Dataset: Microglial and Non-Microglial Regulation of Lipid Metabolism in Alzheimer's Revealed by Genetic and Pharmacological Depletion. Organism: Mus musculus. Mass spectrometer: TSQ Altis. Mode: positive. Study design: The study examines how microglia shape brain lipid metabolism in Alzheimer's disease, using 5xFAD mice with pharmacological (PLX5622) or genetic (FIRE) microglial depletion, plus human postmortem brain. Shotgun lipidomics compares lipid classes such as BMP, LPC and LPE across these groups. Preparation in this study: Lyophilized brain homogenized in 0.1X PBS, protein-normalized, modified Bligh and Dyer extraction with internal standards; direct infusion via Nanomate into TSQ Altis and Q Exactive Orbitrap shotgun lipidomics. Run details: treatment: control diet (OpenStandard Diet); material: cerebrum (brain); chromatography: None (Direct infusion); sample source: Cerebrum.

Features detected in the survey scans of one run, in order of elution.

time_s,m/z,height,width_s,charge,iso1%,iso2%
98,935.6,2.3e5,11,-,-,-
98,943.1,2.2e5,10,-,-,-
98,921.6,2.2e5,9,-,-,-
98,633.1,1.9e5,10,-,-,-
98,866.1,1.6e5,5,-,-,-
98,663.9,1.1e5,3,-,-,-
98,685.0,9.6e4,9,-,-,-
99,991.3,2.1e5,14,-,-,-
99,998.2,2.1e5,26,1,88,-
99,888.0,1.6e5,7,-,-,-
99,686.7,1.3e5,10,-,-,-
99,612.1,1.3e5,23,-,-,-
99,845.0,3.4e5,9,-,-,-
99,881.0,2.6e5,8,-,-,-
99,883.3,2.4e5,13,1,82,-
99,720.1,2.3e5,14,-,-,-
100,703.4,2.4e5,43,-,-,-
100,944.8,2.4e5,15,-,-,-
100,980.6,2.2e5,26,-,-,-
100,859.1,1.8e5,4,-,-,-
100,605.9,1.6e5,7,-,-,-
100,643.1,1.5e5,22,-,-,-
101,827.7,3.9e5,5,-,-,-
101,991.5,2.4e5,15,-,-,-
101,989.9,2.3e5,31,-,-,-
101,909.5,2.2e5,41,-,-,-
101,982.0,2.2e5,7,1,86,-
101,979.4,1.9e5,18,-,-,-
101,640.7,1.3e5,11,-,-,-
102,896.8,3.0e5,6,-,-,-
102,716.2,2.6e5,6,-,-,-
102,949.7,2.0e5,43,-,-,-
102,907.6,1.6e5,12,-,-,-
102,657.0,1.2e5,18,-,-,-
103,751.0,5.2e5,11,-,-,-
103,899.2,3.5e5,13,-,-,-
103,652.5,2.4e5,31,-,-,-
103,909.9,2.1e5,10,-,-,-
103,649.4,1.8e5,42,-,-,-
103,660.1,1.3e5,7,-,-,-
103,728.0,2.9e5,6,-,-,-
103,873.0,2.1e5,4,-,-,-
103,922.9,1.9e5,10,-,-,-
103,946.0,1.9e5,13,-,-,-
103,905.9,1.8e5,3,-,-,-
103,611.6,1.7e5,23,-,-,-
103,664.8,1.6e5,18,-,-,-
104,959.3,2.1e5,21,-,-,-
104,996.6,2.1e5,11,-,-,-
104,990.6,2.0e5,27,-,-,-
104,968.7,1.9e5,6,-,-,-
105,829.0,3.6e5,6,-,-,-
105,691.1,3.2e5,42,-,-,-
105,667.1,1.9e5,6,-,-,-
105,630.0,1.3e5,6,-,-,-
106,871.2,3.1e5,10,-,-,-
106,687.6,2.7e5,19,-,-,-
106,624.8,2.4e5,8,-,-,-
106,921.2,2.3e5,24,-,-,-
106,614.9,1.9e5,3,-,-,-
106,932.3,1.8e5,5,-,-,-
106,662.3,1.7e5,33,-,-,-
106,607.0,1.2e5,13,-,-,-
107,986.2,2.0e5,22,-,-,-
107,607.8,9.7e4,13,-,-,-
107,969.4,2.3e5,12,-,-,-
107,938.3,2.2e5,8,-,-,-
107,958.4,2.0e5,16,-,-,-
107,995.9,2.0e5,10,-,-,-
107,613.0,1.7e5,5,-,-,-
107,604.8,1.4e5,17,-,-,-
108,981.4,2.6e5,6,-,-,-
108,942.9,2.3e5,14,-,-,-
108,976.4,1.9e5,27,-,-,-
108,951.5,1.6e5,5,-,-,-
108,902.3,1.4e5,4,-,-,-
109,897.1,2.9e5,8,-,-,-
109,972.3,2.2e5,22,-,-,-
109,984.2,2.2e5,25,-,-,-
109,968.2,2.0e5,3,-,-,-
109,861.1,1.9e5,6,-,-,-
110,979.9,2.2e5,12,-,-,-
110,875.1,1.8e5,4,-,-,-
110,658.1,1.5e5,7,-,-,-
111,826.2,3.0e5,8,-,-,-
111,948.7,2.3e5,9,-,-,-
111,633.2,1.9e5,12,-,-,-
111,957.3,1.8e5,8,-,-,-
112,877.2,2.4e5,6,-,-,-
112,941.4,2.4e5,36,-,-,-
112,606.0,1.4e5,7,-,-,-
113,947.9,2.2e5,25,-,-,-
113,648.9,1.9e5,10,-,-,-
114,877.8,2.9e5,17,-,-,-
114,966.1,2.2e5,15,-,-,-
114,964.8,1.8e5,6,-,-,-
114,634.0,1.6e5,14,-,-,-
114,660.9,1.4e5,4,-,-,-
115,919.5,2.2e5,10,-,-,-
115,985.5,2.2e5,21,-,-,-
115,609.4,1.8e5,10,-,-,-
